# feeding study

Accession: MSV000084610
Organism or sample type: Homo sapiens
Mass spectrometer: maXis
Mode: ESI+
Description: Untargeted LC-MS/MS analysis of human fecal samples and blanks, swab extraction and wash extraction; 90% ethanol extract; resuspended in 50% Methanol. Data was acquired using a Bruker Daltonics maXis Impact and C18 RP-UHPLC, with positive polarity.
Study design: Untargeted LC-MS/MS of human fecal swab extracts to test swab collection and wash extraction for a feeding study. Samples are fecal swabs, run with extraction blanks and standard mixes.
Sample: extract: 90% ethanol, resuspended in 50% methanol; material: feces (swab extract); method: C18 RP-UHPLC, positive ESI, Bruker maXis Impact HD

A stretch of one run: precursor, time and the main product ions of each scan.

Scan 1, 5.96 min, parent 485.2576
{"peaks": [[99.043, 41], [123.040, 141], [123.078, 48], [137.054, 49], [139.006, 43], [157.014, 49], [162.109, 999], [163.112, 83], [179.101, 47], [181.080, 45], [193.079, 47], [197.076, 94], [209.075, 92], [237.107, 65], [324.157, 62], [426.185, 125]]}

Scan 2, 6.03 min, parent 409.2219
{"peaks": [[123.040, 141], [123.079, 122], [139.002, 98], [149.088, 62], [175.106, 59], [177.084, 99], [179.064, 82], [179.101, 69], [181.079, 109], [193.083, 196], [195.100, 75], [197.074, 58], [209.074, 115], [223.089, 167], [235.125, 103], [237.109, 62], [251.118, 88], [267.114, 67], [277.132, 182], [351.172, 70], [407.232, 91], [409.227, 999]]}

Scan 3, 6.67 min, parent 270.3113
{"peaks": [[102.129, 18], [184.203, 25], [186.219, 390], [187.221, 41], [270.311, 999]]}

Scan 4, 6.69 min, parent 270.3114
{"peaks": [[79.054, 17], [81.072, 15], [95.084, 25], [102.128, 17], [123.080, 22], [139.005, 20], [184.202, 43], [186.219, 365], [187.221, 39], [270.312, 999]]}

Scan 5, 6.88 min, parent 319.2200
{"peaks": [[79.052, 49], [95.084, 87], [97.064, 133], [99.040, 44], [101.060, 173], [109.062, 87], [111.074, 58], [112.989, 60], [119.085, 51], [123.077, 51], [125.057, 62], [135.082, 64], [139.006, 49], [139.074, 68], [153.054, 49], [155.070, 54], [157.015, 91], [175.023, 45], [233.111, 48], [259.162, 77], [263.119, 57], [319.219, 999]]}

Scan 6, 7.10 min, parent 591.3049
{"peaks": [[123.040, 95], [180.100, 374], [181.102, 74], [197.076, 51], [255.120, 43], [299.136, 84], [300.136, 48], [301.152, 999], [302.154, 196], [303.166, 194], [466.227, 133], [467.228, 49]]}

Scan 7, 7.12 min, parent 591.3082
{"peaks": [[123.041, 48], [180.100, 383], [181.102, 58], [299.135, 50], [301.151, 999], [302.153, 176], [303.166, 177], [304.170, 50], [466.225, 104], [467.230, 62]]}

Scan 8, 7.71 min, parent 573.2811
{"peaks": [[113.058, 268], [123.041, 999], [123.079, 238], [137.057, 653], [137.094, 254], [139.006, 351], [169.084, 327], [179.106, 281], [181.081, 773], [195.096, 460], [197.077, 350], [221.115, 247], [237.109, 457], [251.123, 266], [253.099, 235], [255.117, 455], [267.121, 234], [269.136, 319], [271.114, 248], [295.149, 348], [329.158, 585], [573.281, 242]]}

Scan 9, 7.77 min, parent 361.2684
{"peaks": [[95.086, 88], [97.065, 73], [99.045, 130], [109.065, 146], [113.058, 57], [115.075, 53], [121.101, 67], [123.039, 61], [123.079, 175], [127.073, 73], [137.097, 118], [139.007, 95], [144.093, 53], [149.093, 59], [163.027, 68], [163.076, 71], [165.054, 63], [169.080, 70], [221.080, 56], [303.193, 60], [305.211, 55], [361.268, 999]]}

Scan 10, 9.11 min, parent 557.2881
{"peaks": [[121.063, 197], [123.042, 999], [123.081, 351], [137.059, 462], [179.068, 240], [181.084, 496], [193.083, 236], [195.100, 345], [197.078, 398], [207.099, 172], [209.080, 324], [223.092, 196], [237.109, 429], [251.126, 366], [255.117, 346], [267.118, 254], [283.121, 186], [295.149, 382], [311.149, 240], [313.161, 207], [329.157, 221], [555.272, 185]]}

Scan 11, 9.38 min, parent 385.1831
{"peaks": [[97.065, 219], [109.065, 238], [109.101, 216], [113.062, 143], [121.062, 236], [123.041, 675], [123.080, 329], [124.044, 156], [125.019, 146], [137.058, 161], [137.095, 155], [139.075, 171], [179.066, 269], [179.104, 240], [181.083, 444], [183.064, 421], [195.101, 151], [197.079, 281], [223.091, 162], [237.110, 270], [255.121, 999], [385.184, 235]]}

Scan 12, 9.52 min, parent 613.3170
{"peaks": [[123.042, 999], [123.081, 362], [137.058, 537], [179.069, 386], [181.083, 591], [193.085, 370], [195.100, 551], [197.078, 494], [209.078, 529], [235.131, 312], [237.110, 433], [251.124, 385], [253.104, 337], [255.117, 385], [295.115, 293], [295.151, 467], [311.146, 511], [313.161, 299], [325.160, 290], [329.157, 696], [341.158, 427], [613.314, 277]]}

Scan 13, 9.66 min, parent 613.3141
{"peaks": [[123.042, 999], [123.082, 326], [137.058, 482], [179.068, 314], [181.083, 909], [193.085, 360], [195.099, 599], [197.079, 546], [209.078, 962], [223.095, 351], [237.109, 864], [251.126, 372], [253.105, 520], [255.119, 530], [295.152, 457], [309.132, 448], [311.144, 609], [313.164, 312], [323.148, 470], [329.156, 879], [341.155, 531], [353.158, 328]]}

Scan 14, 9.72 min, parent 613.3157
{"peaks": [[121.063, 385], [123.042, 892], [123.080, 358], [137.058, 721], [179.103, 361], [181.084, 999], [183.064, 349], [193.085, 413], [195.099, 584], [197.077, 759], [209.077, 508], [237.109, 714], [251.124, 471], [255.120, 498], [295.150, 522], [309.167, 395], [311.147, 797], [313.160, 386], [323.146, 345], [329.155, 649], [341.154, 568], [367.174, 425]]}

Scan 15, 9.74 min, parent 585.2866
{"peaks": [[123.042, 999], [123.080, 281], [137.057, 493], [165.052, 205], [179.066, 235], [179.107, 241], [181.085, 403], [193.084, 251], [195.101, 226], [197.079, 360], [209.078, 451], [237.107, 280], [251.126, 212], [255.119, 415], [265.105, 280], [267.122, 242], [283.115, 266], [327.144, 206], [329.157, 560], [341.157, 286], [583.300, 217], [585.289, 224]]}

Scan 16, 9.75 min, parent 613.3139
{"peaks": [[123.043, 999], [137.057, 573], [179.105, 433], [181.083, 959], [193.082, 455], [195.099, 453], [197.079, 639], [209.076, 621], [211.094, 398], [237.110, 533], [251.123, 428], [253.104, 545], [255.119, 863], [295.151, 442], [309.130, 526], [311.147, 508], [313.161, 398], [323.147, 425], [329.157, 985], [341.156, 407], [353.155, 417], [613.318, 396]]}

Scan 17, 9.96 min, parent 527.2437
{"peaks": [[109.101, 481], [123.041, 999], [123.081, 495], [137.059, 493], [179.067, 339], [181.083, 791], [193.083, 429], [195.100, 553], [197.080, 447], [209.079, 815], [221.116, 333], [223.094, 565], [235.132, 339], [237.108, 746], [253.105, 273], [267.120, 597], [281.135, 364], [283.113, 387], [295.149, 333], [325.164, 266], [525.283, 316], [527.241, 324]]}

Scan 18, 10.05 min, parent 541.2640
{"peaks": [[109.101, 259], [123.042, 999], [123.082, 393], [137.058, 404], [179.106, 263], [181.084, 703], [195.099, 384], [197.078, 256], [209.079, 435], [223.093, 356], [235.130, 248], [237.109, 489], [251.124, 348], [253.106, 230], [255.121, 260], [267.119, 307], [279.155, 229], [293.171, 228], [295.114, 371], [295.152, 422], [351.179, 236], [539.285, 304]]}

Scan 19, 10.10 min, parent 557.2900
{"peaks": [[123.042, 999], [123.080, 327], [137.057, 469], [181.083, 761], [183.063, 457], [193.083, 383], [195.099, 567], [197.078, 626], [209.079, 542], [223.094, 428], [235.130, 401], [237.110, 859], [251.126, 391], [253.106, 323], [253.139, 390], [255.120, 696], [267.119, 483], [295.152, 544], [309.167, 364], [311.145, 533], [313.162, 380], [329.156, 357]]}

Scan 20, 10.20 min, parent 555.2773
{"peaks": [[123.042, 999], [123.080, 471], [137.058, 453], [139.076, 354], [179.068, 399], [181.085, 831], [193.082, 388], [195.100, 590], [197.079, 440], [209.078, 432], [223.095, 350], [235.130, 509], [237.108, 671], [251.125, 362], [253.103, 323], [255.119, 352], [295.150, 461], [307.151, 321], [311.147, 571], [313.162, 329], [552.632, 727], [555.276, 422]]}

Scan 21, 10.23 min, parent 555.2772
{"peaks": [[123.042, 999], [123.081, 439], [137.058, 302], [177.089, 310], [179.068, 418], [179.105, 264], [181.084, 775], [193.084, 297], [195.100, 482], [197.078, 511], [209.079, 400], [223.094, 400], [235.130, 370], [237.110, 808], [251.126, 340], [255.122, 317], [267.121, 397], [295.117, 327], [295.152, 555], [311.147, 269], [329.157, 294], [552.636, 777]]}

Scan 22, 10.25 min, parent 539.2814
{"peaks": [[109.101, 311], [123.042, 911], [123.081, 462], [123.117, 638], [137.056, 418], [139.074, 346], [181.083, 791], [193.084, 456], [195.099, 508], [197.079, 395], [209.078, 476], [221.113, 416], [223.095, 512], [235.130, 468], [237.109, 547], [251.126, 444], [267.122, 400], [282.280, 999], [293.135, 336], [295.114, 410], [295.151, 583], [537.301, 344]]}

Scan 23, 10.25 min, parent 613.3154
{"peaks": [[123.042, 999], [123.080, 278], [137.058, 444], [179.105, 251], [181.084, 698], [193.083, 330], [195.098, 358], [197.078, 530], [209.078, 619], [221.115, 260], [223.096, 383], [237.112, 591], [253.106, 287], [255.121, 367], [295.152, 656], [311.149, 396], [313.162, 395], [323.147, 260], [325.161, 307], [329.158, 872], [341.158, 362], [613.319, 323]]}

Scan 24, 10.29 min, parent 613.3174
{"peaks": [[121.062, 330], [123.042, 999], [123.080, 429], [137.058, 572], [181.084, 550], [183.062, 313], [195.098, 543], [197.078, 429], [209.078, 573], [223.095, 336], [237.110, 539], [255.122, 451], [295.149, 408], [309.129, 305], [309.166, 313], [311.148, 566], [313.160, 399], [325.164, 314], [329.158, 677], [341.156, 512], [369.187, 306], [613.317, 299]]}

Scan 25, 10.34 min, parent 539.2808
{"peaks": [[123.041, 999], [123.081, 589], [163.073, 391], [177.088, 392], [181.083, 691], [193.084, 326], [195.100, 563], [197.078, 445], [209.077, 568], [221.114, 304], [223.095, 493], [235.134, 494], [237.109, 559], [267.118, 464], [279.119, 339], [282.278, 829], [293.139, 445], [295.114, 322], [295.150, 706], [299.304, 323], [351.177, 306], [539.279, 466]]}

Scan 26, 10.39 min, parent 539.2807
{"peaks": [[123.042, 556], [123.081, 274], [124.085, 260], [137.058, 270], [177.089, 255], [179.068, 306], [181.084, 485], [193.083, 349], [195.097, 331], [209.079, 379], [223.094, 391], [235.130, 287], [237.110, 639], [267.124, 261], [279.119, 234], [282.280, 999], [283.281, 267], [293.175, 227], [295.113, 231], [295.151, 485], [299.307, 239], [539.285, 236]]}

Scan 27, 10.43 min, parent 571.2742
{"peaks": [[123.042, 999], [123.081, 483], [137.057, 695], [139.074, 364], [179.069, 371], [181.083, 857], [183.061, 395], [195.100, 892], [197.079, 933], [209.079, 609], [223.094, 319], [237.110, 711], [251.126, 404], [253.105, 485], [255.123, 398], [267.120, 485], [295.150, 423], [311.145, 466], [313.162, 404], [325.161, 313], [329.157, 939], [569.294, 513]]}

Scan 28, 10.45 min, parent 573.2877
{"peaks": [[123.042, 878], [123.080, 445], [137.058, 368], [137.097, 279], [181.084, 620], [183.064, 347], [193.083, 280], [195.100, 405], [197.078, 560], [209.076, 273], [237.109, 521], [239.088, 246], [253.104, 265], [253.139, 258], [255.120, 543], [295.150, 253], [311.147, 366], [313.160, 418], [325.166, 279], [329.156, 999], [571.266, 263], [571.469, 317]]}

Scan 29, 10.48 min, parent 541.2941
{"peaks": [[97.066, 397], [123.042, 999], [123.081, 599], [124.087, 380], [137.057, 402], [179.070, 427], [181.083, 860], [193.083, 361], [195.099, 490], [197.080, 403], [209.080, 395], [223.094, 566], [235.130, 403], [237.109, 648], [253.141, 409], [255.118, 384], [267.120, 485], [279.119, 343], [282.279, 391], [295.153, 475], [539.289, 405], [541.292, 404]]}

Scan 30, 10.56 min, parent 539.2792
{"peaks": [[97.066, 246], [123.042, 545], [123.081, 299], [137.057, 227], [177.090, 222], [179.068, 269], [181.084, 534], [193.085, 422], [195.100, 288], [209.077, 305], [223.093, 244], [235.132, 226], [237.109, 422], [251.123, 232], [279.119, 276], [282.279, 999], [283.284, 239], [293.135, 241], [295.114, 262], [295.151, 399], [299.306, 245], [537.272, 274]]}

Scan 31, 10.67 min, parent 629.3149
{"peaks": [[123.042, 621], [123.081, 402], [137.057, 321], [181.084, 436], [183.063, 256], [193.083, 403], [195.101, 456], [197.078, 430], [209.076, 354], [237.109, 389], [251.125, 275], [253.104, 267], [255.122, 638], [267.118, 296], [311.148, 376], [313.161, 320], [323.147, 399], [325.161, 417], [329.157, 999], [341.155, 332], [571.507, 267], [627.532, 466]]}

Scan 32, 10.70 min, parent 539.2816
{"peaks": [[109.101, 214], [123.041, 471], [123.080, 615], [124.087, 487], [163.073, 278], [179.069, 221], [181.083, 460], [193.083, 289], [195.101, 252], [209.078, 334], [223.094, 217], [235.132, 220], [237.109, 445], [251.127, 255], [267.122, 232], [281.296, 247], [282.278, 999], [283.282, 335], [293.137, 255], [295.152, 408], [299.305, 242], [537.263, 242]]}

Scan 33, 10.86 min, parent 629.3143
{"peaks": [[97.065, 281], [113.060, 254], [123.043, 643], [123.081, 426], [137.058, 384], [179.104, 275], [181.083, 461], [183.062, 234], [195.098, 307], [197.079, 471], [209.078, 481], [211.094, 263], [237.110, 250], [255.121, 623], [295.156, 258], [311.147, 299], [313.160, 292], [323.146, 314], [329.156, 999], [341.158, 235], [369.184, 244], [627.531, 416]]}

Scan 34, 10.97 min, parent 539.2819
{"peaks": [[97.065, 246], [99.045, 191], [121.101, 164], [123.041, 463], [123.081, 391], [124.087, 462], [137.056, 166], [137.097, 188], [139.074, 153], [163.072, 164], [181.083, 276], [193.087, 188], [195.098, 169], [197.079, 164], [209.080, 245], [237.109, 319], [267.121, 180], [281.295, 221], [282.278, 999], [283.285, 218], [295.151, 395], [299.307, 201]]}

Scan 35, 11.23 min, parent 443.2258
{"peaks": [[97.065, 283], [109.101, 191], [113.060, 220], [115.076, 185], [121.062, 176], [123.041, 423], [123.081, 603], [124.087, 999], [137.060, 260], [137.096, 219], [169.088, 256], [177.088, 189], [179.068, 180], [181.084, 414], [183.064, 183], [193.084, 227], [195.100, 227], [197.081, 217], [209.083, 192], [223.092, 175], [237.109, 287], [255.121, 302]]}

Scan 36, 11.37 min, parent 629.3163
{"peaks": [[113.059, 344], [123.042, 723], [123.081, 407], [124.086, 369], [137.057, 365], [137.095, 310], [179.069, 276], [181.084, 475], [183.063, 331], [195.099, 348], [197.080, 478], [209.078, 322], [237.109, 408], [253.106, 241], [255.122, 338], [279.120, 235], [311.144, 418], [313.160, 265], [323.144, 248], [325.160, 239], [329.157, 999], [341.158, 372]]}

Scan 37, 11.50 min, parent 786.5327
{"peaks": [[123.042, 94], [124.087, 999], [125.091, 72], [195.100, 64], [197.078, 106], [209.077, 77], [237.111, 74], [255.118, 72], [267.122, 58], [329.156, 76], [387.200, 80], [425.217, 58], [427.226, 67], [495.267, 342], [496.272, 98], [551.328, 403], [552.333, 171], [607.391, 440], [608.391, 182], [609.396, 58], [663.454, 391], [664.457, 170]]}

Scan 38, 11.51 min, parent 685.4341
{"peaks": [[123.042, 77], [123.081, 53], [124.086, 42], [137.057, 65], [181.083, 55], [195.099, 39], [197.078, 82], [209.079, 51], [211.095, 53], [237.109, 44], [251.125, 49], [253.105, 43], [255.120, 52], [311.147, 47], [323.145, 40], [329.158, 99], [341.160, 45], [369.185, 47], [381.189, 68], [385.182, 43], [683.597, 45], [685.436, 999]]}

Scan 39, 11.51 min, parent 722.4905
{"peaks": [[123.042, 81], [123.080, 44], [137.059, 55], [181.084, 49], [255.121, 60], [329.155, 57], [439.203, 190], [440.205, 44], [495.266, 905], [496.269, 276], [497.273, 53], [551.328, 999], [552.331, 411], [553.336, 88], [607.391, 871], [608.395, 398], [609.397, 111], [663.452, 654], [664.456, 311], [665.455, 81], [685.437, 316], [686.436, 90]]}

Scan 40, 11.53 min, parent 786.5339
{"peaks": [[123.041, 86], [123.081, 58], [124.087, 999], [125.090, 116], [137.059, 52], [181.085, 63], [195.100, 62], [223.093, 64], [237.109, 82], [255.120, 55], [311.149, 54], [439.203, 90], [495.266, 365], [496.269, 122], [551.330, 444], [552.333, 165], [607.390, 475], [608.392, 209], [609.398, 64], [663.452, 354], [664.458, 162], [665.464, 46]]}

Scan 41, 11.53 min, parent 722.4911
{"peaks": [[123.042, 42], [123.081, 49], [209.079, 45], [255.122, 43], [439.204, 164], [440.206, 54], [495.266, 969], [496.269, 304], [497.272, 54], [551.329, 999], [552.332, 367], [553.338, 71], [607.391, 931], [608.395, 356], [609.398, 81], [663.455, 600], [664.457, 280], [665.461, 65], [685.436, 315], [686.441, 75]]}

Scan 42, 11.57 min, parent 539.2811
{"peaks": [[113.059, 128], [123.042, 332], [123.081, 266], [124.087, 605], [137.097, 178], [177.089, 188], [179.068, 207], [179.104, 124], [181.083, 253], [193.082, 130], [195.098, 136], [209.080, 155], [235.129, 188], [237.110, 211], [251.122, 173], [267.120, 170], [282.280, 999], [283.287, 186], [295.151, 344], [299.306, 127], [537.302, 137], [539.284, 124]]}

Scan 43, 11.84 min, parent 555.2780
{"peaks": [[123.042, 999], [123.082, 333], [124.088, 415], [137.058, 312], [179.068, 340], [179.105, 255], [181.082, 591], [183.062, 255], [193.083, 287], [195.099, 336], [197.078, 326], [209.078, 384], [235.131, 356], [237.110, 529], [251.123, 352], [267.119, 296], [295.152, 555], [309.132, 266], [311.145, 264], [552.633, 596], [553.291, 317], [555.280, 278]]}

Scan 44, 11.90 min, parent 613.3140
{"peaks": [[97.065, 297], [123.042, 843], [124.087, 466], [137.057, 316], [177.089, 294], [179.068, 334], [179.106, 277], [181.082, 650], [183.062, 281], [195.100, 479], [197.079, 351], [209.079, 456], [235.131, 315], [237.110, 449], [253.105, 450], [255.121, 587], [295.152, 504], [309.129, 279], [311.145, 523], [313.161, 315], [323.144, 284], [329.157, 999]]}

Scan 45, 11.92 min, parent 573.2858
{"peaks": [[99.045, 232], [123.042, 999], [123.080, 272], [137.057, 584], [181.083, 714], [183.062, 324], [193.084, 311], [195.099, 440], [197.078, 500], [209.078, 362], [211.096, 262], [223.093, 274], [237.109, 358], [253.141, 233], [255.121, 649], [295.150, 322], [311.145, 342], [313.160, 299], [323.148, 222], [329.157, 804], [571.306, 284], [573.285, 311]]}

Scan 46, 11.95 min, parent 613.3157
{"peaks": [[123.042, 999], [137.058, 519], [181.085, 815], [183.064, 411], [193.084, 378], [195.099, 529], [197.077, 478], [209.078, 518], [237.110, 517], [253.105, 467], [255.120, 507], [267.121, 309], [295.151, 430], [307.150, 329], [309.167, 449], [311.143, 629], [313.161, 445], [323.148, 332], [325.159, 393], [329.158, 858], [341.157, 396], [369.188, 320]]}

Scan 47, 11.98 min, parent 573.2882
{"peaks": [[123.042, 703], [123.082, 277], [137.058, 475], [179.067, 258], [181.083, 605], [183.063, 352], [193.084, 274], [195.101, 458], [197.079, 427], [209.080, 423], [223.095, 260], [237.108, 300], [253.139, 268], [255.119, 411], [267.121, 347], [295.151, 309], [311.148, 275], [313.160, 222], [325.162, 228], [329.156, 999], [571.301, 250], [571.497, 289]]}

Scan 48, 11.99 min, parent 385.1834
{"peaks": [[121.063, 177], [121.102, 96], [123.042, 564], [123.080, 165], [125.023, 109], [137.059, 167], [138.065, 141], [139.074, 111], [165.053, 114], [179.069, 187], [181.083, 191], [183.062, 441], [195.099, 157], [197.079, 130], [223.094, 156], [237.110, 209], [253.104, 107], [253.141, 119], [255.120, 999], [295.154, 98], [383.204, 137], [385.182, 140]]}

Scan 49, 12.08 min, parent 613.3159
{"peaks": [[123.042, 817], [137.057, 514], [181.084, 541], [183.064, 325], [193.083, 387], [195.099, 466], [197.078, 357], [209.079, 738], [223.094, 380], [235.130, 288], [237.110, 538], [251.127, 354], [253.106, 422], [255.121, 402], [295.151, 482], [309.133, 309], [311.147, 578], [313.162, 434], [329.157, 999], [341.158, 511], [611.325, 370], [613.314, 375]]}

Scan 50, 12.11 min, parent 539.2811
{"peaks": [[123.042, 700], [137.059, 203], [163.073, 278], [177.089, 224], [179.068, 258], [181.083, 515], [191.068, 212], [193.085, 299], [195.098, 256], [209.079, 407], [223.093, 273], [235.129, 288], [237.111, 485], [277.139, 204], [282.279, 999], [283.279, 189], [293.134, 224], [295.114, 257], [295.152, 431], [311.147, 239], [351.180, 193], [537.258, 220]]}

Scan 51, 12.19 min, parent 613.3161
{"peaks": [[123.042, 931], [137.058, 423], [179.067, 275], [181.083, 614], [193.084, 315], [195.099, 386], [197.078, 668], [209.078, 444], [223.094, 344], [237.110, 468], [251.125, 352], [253.107, 286], [255.121, 433], [295.151, 380], [309.130, 325], [309.169, 301], [311.144, 359], [325.162, 284], [329.156, 999], [341.158, 340], [369.191, 279], [613.323, 280]]}

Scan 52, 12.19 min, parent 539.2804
{"peaks": [[123.042, 687], [137.058, 417], [177.087, 349], [179.067, 463], [181.083, 999], [193.084, 437], [195.098, 638], [197.078, 316], [209.078, 555], [223.095, 449], [235.130, 421], [237.108, 562], [251.128, 463], [265.108, 316], [277.141, 361], [279.122, 379], [282.279, 539], [295.114, 330], [295.152, 637], [537.268, 480], [537.302, 316], [539.279, 384]]}

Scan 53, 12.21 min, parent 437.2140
{"peaks": [[123.041, 354], [123.081, 236], [179.068, 219], [181.083, 176], [191.067, 195], [193.083, 383], [209.077, 999], [223.094, 313], [235.132, 195], [237.111, 333], [251.088, 208], [251.127, 292], [265.105, 291], [265.141, 171], [267.120, 379], [277.137, 192], [293.136, 286], [307.153, 185], [435.199, 169], [435.237, 345], [435.305, 188], [437.214, 427]]}

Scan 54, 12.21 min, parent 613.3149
{"peaks": [[123.042, 999], [137.058, 388], [181.084, 613], [193.083, 270], [195.099, 759], [197.079, 562], [209.078, 508], [223.096, 340], [235.130, 405], [237.112, 652], [251.123, 286], [253.106, 334], [255.119, 447], [295.114, 270], [295.151, 434], [309.129, 321], [311.146, 573], [313.161, 512], [323.146, 329], [329.157, 935], [341.160, 409], [611.311, 314]]}

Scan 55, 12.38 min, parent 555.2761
{"peaks": [[123.042, 999], [137.058, 252], [179.066, 341], [179.105, 267], [181.083, 678], [183.062, 225], [193.084, 340], [195.099, 448], [197.080, 300], [209.080, 361], [223.095, 282], [237.110, 533], [251.124, 374], [255.121, 290], [281.137, 240], [295.115, 317], [295.152, 411], [311.147, 271], [323.147, 246], [552.634, 588], [553.295, 295], [555.279, 263]]}

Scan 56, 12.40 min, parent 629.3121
{"peaks": [[123.042, 728], [137.057, 414], [181.083, 597], [183.064, 218], [193.084, 192], [195.098, 354], [197.079, 441], [209.078, 553], [223.095, 282], [237.110, 417], [239.087, 190], [253.105, 182], [255.120, 538], [267.120, 277], [295.151, 336], [311.147, 290], [313.162, 383], [323.147, 362], [325.164, 413], [329.156, 999], [341.156, 316], [385.185, 185]]}

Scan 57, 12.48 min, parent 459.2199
{"peaks": [[121.062, 180], [123.042, 999], [137.059, 465], [138.065, 150], [165.051, 251], [179.069, 162], [181.083, 593], [183.063, 529], [193.084, 242], [195.097, 226], [197.080, 563], [209.079, 268], [223.093, 201], [237.110, 192], [251.123, 193], [253.104, 164], [255.119, 582], [267.120, 137], [269.137, 406], [329.156, 181], [457.201, 118], [457.340, 149]]}

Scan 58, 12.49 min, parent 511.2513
{"peaks": [[123.042, 825], [137.058, 266], [165.052, 280], [177.093, 269], [179.067, 351], [181.085, 516], [193.083, 491], [195.098, 372], [197.079, 439], [209.079, 999], [223.094, 498], [237.109, 488], [249.108, 324], [251.122, 343], [253.103, 320], [253.141, 279], [267.120, 988], [295.151, 455], [323.147, 376], [325.163, 307], [509.238, 451], [511.252, 398]]}

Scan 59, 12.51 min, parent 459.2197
{"peaks": [[123.042, 793], [137.058, 328], [138.067, 229], [165.053, 156], [181.082, 558], [183.062, 289], [193.083, 231], [195.100, 251], [197.078, 616], [209.079, 185], [211.093, 181], [221.114, 153], [237.108, 326], [251.129, 149], [253.104, 153], [253.141, 167], [255.121, 999], [269.134, 410], [329.153, 171], [457.233, 158], [457.278, 146], [457.342, 166]]}

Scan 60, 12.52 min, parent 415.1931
{"peaks": [[123.041, 542], [123.081, 128], [137.057, 174], [137.097, 103], [165.052, 154], [179.069, 207], [179.105, 104], [181.083, 203], [183.064, 199], [193.083, 95], [197.078, 227], [207.101, 108], [209.077, 999], [223.095, 394], [237.108, 205], [251.085, 131], [253.144, 150], [255.119, 411], [267.116, 158], [283.114, 222], [383.171, 97], [413.287, 117]]}

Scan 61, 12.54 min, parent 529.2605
{"peaks": [[123.042, 999], [137.056, 449], [179.068, 248], [181.083, 687], [183.063, 380], [193.084, 354], [195.099, 305], [197.078, 563], [209.078, 784], [211.095, 301], [223.093, 377], [237.109, 340], [251.121, 299], [253.103, 255], [255.119, 444], [267.120, 464], [281.138, 242], [283.117, 274], [329.157, 325], [527.240, 291], [527.289, 264], [529.260, 274]]}

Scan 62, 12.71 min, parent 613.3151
{"peaks": [[123.042, 999], [137.058, 535], [181.083, 775], [193.084, 350], [195.098, 489], [197.078, 576], [209.078, 770], [223.096, 358], [237.110, 434], [253.103, 499], [255.121, 563], [267.120, 451], [295.154, 416], [307.151, 380], [311.146, 627], [313.162, 424], [323.147, 389], [325.163, 330], [329.158, 964], [341.157, 381], [369.187, 400], [611.301, 339]]}

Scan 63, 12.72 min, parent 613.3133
{"peaks": [[123.042, 923], [137.058, 525], [163.075, 303], [179.068, 308], [181.083, 787], [193.084, 325], [195.099, 585], [197.079, 434], [209.078, 739], [237.110, 655], [251.124, 310], [253.105, 390], [255.122, 480], [267.119, 354], [295.151, 445], [307.151, 315], [311.145, 439], [313.164, 376], [323.147, 357], [329.157, 999], [341.156, 535], [613.317, 369]]}
